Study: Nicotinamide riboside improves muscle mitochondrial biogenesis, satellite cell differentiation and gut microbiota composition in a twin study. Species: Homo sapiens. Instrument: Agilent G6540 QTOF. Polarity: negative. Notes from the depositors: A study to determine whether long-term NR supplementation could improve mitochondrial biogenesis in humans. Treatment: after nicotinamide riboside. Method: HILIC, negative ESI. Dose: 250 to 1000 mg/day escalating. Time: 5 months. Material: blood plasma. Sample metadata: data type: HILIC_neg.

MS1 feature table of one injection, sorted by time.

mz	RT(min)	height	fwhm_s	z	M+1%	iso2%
321.000	9.21	8.0e2	15	-	-	-
550.998	9.21	8.0e2	21	-	-	-
563.001	9.21	8.0e2	15	-	-	-
458.995	9.23	8.4e2	9	-	-	-
746.991	9.23	8.0e2	9	-	-	-
400.995	9.23	8.0e2	24	-	-	-
391.000	9.24	1.0e3	28	-	-	-
318.985	9.24	9.5e2	25	-	-	-
326.989	9.25	9.5e2	4	-	-	-
470.994	9.25	9.3e2	18	-	-	-
256.987	9.25	8.9e2	12	-	-	-
406.992	9.25	8.2e2	9	-	-	-
483.002	9.26	9.1e2	4	-	-	-
434.994	9.26	8.5e2	29	-	-	-
306.997	9.26	8.0e2	6	-	-	-
356.995	9.27	1.1e3	18	-	-	-
344.990	9.28	9.3e2	15	-	-	-
504.999	9.28	9.2e2	17	-	-	-
428.994	9.28	9.1e2	12	-	-	-
473.002	9.31	9.8e2	8	-	-	-
390.997	9.31	8.9e2	36	-	-	-
268.987	9.32	1.1e3	18	-	-	-
300.991	9.32	9.5e2	6	-	-	-
326.991	9.33	9.9e2	6	-	-	-
244.987	9.33	9.0e2	33	-	-	-
226.996	9.34	9.1e2	11	-	-	-
356.996	9.34	8.0e2	4	-	-	-
326.990	9.35	1.0e3	26	-	-	-
458.993	9.35	9.0e2	53	-	-	-
434.994	9.36	1.0e3	17	-	-	-
368.995	9.36	8.4e2	15	-	-	-
454.993	9.36	8.3e2	23	-	-	-
472.996	9.39	9.3e2	19	-	-	-
630.999	9.39	7.9e2	34	-	-	-
388.998	9.40	8.1e2	7	-	-	-
314.991	9.41	1.1e3	38	-	-	-
592.993	9.41	8.6e2	6	-	-	-
670.995	9.41	8.2e2	14	-	-	-
651.001	9.41	8.1e2	26	-	-	-
396.992	9.43	8.9e2	17	-	-	-
300.993	9.45	1.1e3	15	-	-	-
500.987	9.45	8.5e2	6	-	-	-
692.996	9.45	8.5e2	12	-	-	-
465.002	9.45	8.1e2	11	-	-	-
490.997	9.45	8.1e2	15	-	-	-
356.994	9.46	9.7e2	3	-	-	-
339.004	9.46	9.5e2	9	-	-	-
423.003	9.46	8.1e2	6	-	-	-
604.995	9.46	8.0e2	24	-	-	-
482.997	9.47	8.9e2	31	-	-	-
519.002	9.47	8.4e2	13	-	-	-
739.002	9.48	8.5e2	15	-	-	-
402.994	9.48	8.2e2	6	-	-	-
318.999	9.48	8.0e2	4	-	-	-
436.996	9.49	8.4e2	22	-	-	-
520.993	9.49	8.1e2	12	-	-	-
450.995	9.50	8.9e2	17	-	-	-
280.985	9.50	8.1e2	8	-	-	-
392.989	9.50	8.0e2	19	-	-	-
420.996	9.52	9.3e2	28	-	-	-
665.002	9.52	8.0e2	21	-	-	-
408.993	9.53	1.1e3	11	-	-	-
130.993	9.53	9.5e2	6	-	-	-
406.997	9.54	8.5e2	16	-	-	-
394.989	9.54	8.3e2	30	-	-	-
1033.988	9.55	1.1e3	94	-	-	-
582.997	9.55	8.2e2	17	-	-	-
522.996	9.55	7.9e2	26	-	-	-
356.992	9.56	8.4e2	4	-	-	-
236.980	9.56	8.3e2	11	-	-	-
497.007	9.56	8.2e2	5	-	-	-
505.000	9.56	8.1e2	9	-	-	-
508.988	9.56	7.9e2	6	-	-	-
567.000	9.57	9.2e2	18	-	-	-
452.995	9.57	8.4e2	24	-	-	-
358.997	9.58	1.0e3	12	-	-	-
324.992	9.58	8.6e2	17	-	-	-
554.996	9.58	8.5e2	28	-	-	-
505.004	9.58	8.0e2	12	-	-	-
332.997	9.59	8.6e2	20	-	-	-
294.987	9.60	1.0e3	18	-	-	-
400.992	9.60	9.7e2	13	-	-	-
564.998	9.60	7.9e2	44	-	-	-
655.001	9.62	1.0e3	9	-	-	-
338.990	9.64	1.0e3	12	-	-	-
226.992	9.64	9.3e2	12	-	-	-
378.999	9.64	8.9e2	15	-	-	-
572.997	9.65	9.4e2	40	-	-	-
350.992	9.66	9.5e2	6	-	-	-
432.996	9.66	9.5e2	42	-	-	-
256.986	9.66	9.3e2	6	-	-	-
376.991	9.67	8.8e2	12	-	-	-
719.008	9.67	8.7e2	6	-	-	-
306.993	9.67	8.3e2	12	-	-	-
490.997	9.68	1.0e3	31	-	-	-
691.002	9.68	8.4e2	21	-	-	-
523.004	9.68	8.2e2	6	-	-	-
356.998	9.69	1.1e3	9	-	-	-
472.999	9.70	8.0e2	13	-	-	-
531.009	9.71	8.3e2	12	-	-	-
595.000	9.71	8.2e2	15	-	-	-
264.994	9.72	1.2e3	5	-	-	-
368.998	9.72	9.1e2	5	-	-	-
605.001	9.72	8.7e2	9	-	-	-
318.984	9.73	9.8e2	45	-	-	-
408.990	9.73	9.6e2	4	-	-	-
534.995	9.73	8.1e2	10	-	-	-
418.993	9.74	8.6e2	28	-	-	-
499.003	9.74	8.3e2	10	-	-	-
308.998	9.75	1.1e3	80	-	-	-
496.991	9.75	8.2e2	9	-	-	-
519.003	9.77	8.0e2	4	-	-	-
240.993	9.79	1.1e3	6	-	-	-
102.975	9.80	9.9e2	3	-	-	-
619.003	9.80	8.7e2	17	-	-	-
226.994	9.80	8.5e2	12	-	-	-
346.996	9.80	8.2e2	4	-	-	-
392.988	9.80	8.0e2	6	-	-	-
326.991	9.81	1.0e3	15	-	-	-
599.004	9.81	8.5e2	13	-	-	-
452.993	9.81	8.2e2	16	-	-	-
486.997	9.82	8.8e2	20	-	-	-
406.997	9.82	8.5e2	3	-	-	-
378.998	9.83	1.0e3	8	-	-	-
553.001	9.83	9.1e2	19	-	-	-
438.995	9.83	8.5e2	17	-	-	-
661.002	9.84	8.3e2	3	-	-	-
536.996	9.85	9.5e2	17	-	-	-
240.989	9.85	9.3e2	6	-	-	-
396.996	9.85	9.0e2	13	-	-	-
444.995	9.85	7.9e2	4	-	-	-
294.984	9.86	1.0e3	12	-	-	-
502.995	9.86	1.0e3	9	-	-	-
340.997	9.86	8.2e2	10	-	-	-
487.001	9.87	8.4e2	13	-	-	-
391.000	9.88	1.1e3	10	-	-	-
518.995	9.88	1.0e3	6	-	-	-
368.992	9.88	1.0e3	18	-	-	-
504.999	9.88	9.1e2	9	-	-	-
406.991	9.88	8.4e2	21	-	-	-
274.996	9.89	8.9e2	5	-	-	-
423.003	9.89	8.0e2	9	-	-	-
434.990	9.90	9.5e2	6	-	-	-
306.998	9.90	9.2e2	10	-	-	-
300.994	9.90	8.4e2	12	-	-	-
344.982	9.90	8.1e2	4	-	-	-
516.997	9.90	8.1e2	23	-	-	-
590.997	9.91	8.2e2	8	-	-	-
468.995	9.92	9.4e2	18	-	-	-
470.995	9.92	8.5e2	12	-	-	-
294.986	9.93	1.1e3	8	-	-	-
408.995	9.93	8.5e2	12	-	-	-
533.000	9.95	9.2e2	22	-	-	-
448.997	9.95	8.0e2	45	-	-	-
356.994	9.97	1.1e3	15	-	-	-
434.998	9.97	8.7e2	13	-	-	-
450.993	9.97	8.4e2	10	-	-	-
384.991	9.99	9.5e2	12	-	-	-
542.989	9.99	8.6e2	9	-	-	-
334.990	10.00	8.5e2	13	-	-	-
366.999	10.00	8.5e2	18	-	-	-
416.997	10.00	8.1e2	21	-	-	-
390.999	10.01	1.1e3	23	-	-	-
483.002	10.01	9.9e2	7	-	-	-
386.991	10.01	9.1e2	15	-	-	-
134.865	10.01	8.9e2	7	-	-	-
502.998	10.01	8.6e2	44	-	-	-
338.999	10.01	8.3e2	7	-	-	-
654.993	10.01	8.2e2	9	-	-	-
508.991	10.04	8.9e2	26	-	-	-
464.999	10.04	8.6e2	12	-	-	-
394.990	10.04	8.3e2	13	-	-	-
510.997	10.05	9.3e2	16	-	-	-
421.000	10.05	8.6e2	17	-	-	-
256.987	10.07	9.2e2	7	-	-	-
338.992	10.07	8.2e2	4	-	-	-
259.001	10.08	8.8e2	11	-	-	-
418.992	10.09	1.0e3	12	-	-	-
605.003	10.09	9.4e2	11	-	-	-
444.992	10.09	8.9e2	14	-	-	-
324.994	10.10	9.7e2	24	-	-	-
450.994	10.11	8.0e2	11	-	-	-
596.999	10.12	8.5e2	12	-	-	-
434.991	10.12	8.0e2	7	-	-	-
423.003	10.13	9.3e2	12	-	-	-
408.992	10.15	9.5e2	30	-	-	-
482.993	10.16	1.2e3	9	-	-	-
472.998	10.17	8.5e2	21	-	-	-
300.995	10.19	9.3e2	6	-	-	-
697.004	10.19	9.2e2	26	-	-	-
563.002	10.20	8.9e2	11	-	-	-
474.990	10.20	8.3e2	21	-	-	-
384.993	10.22	1.1e3	12	-	-	-
334.994	10.24	8.6e2	24	-	-	-
549.000	10.25	9.6e2	13	-	-	-
180.973	10.27	9.0e2	6	-	-	-
400.993	10.27	8.6e2	16	-	-	-
406.998	10.28	1.1e3	9	-	-	-
621.004	10.28	8.4e2	6	-	-	-
637.001	10.28	8.1e2	32	-	-	-
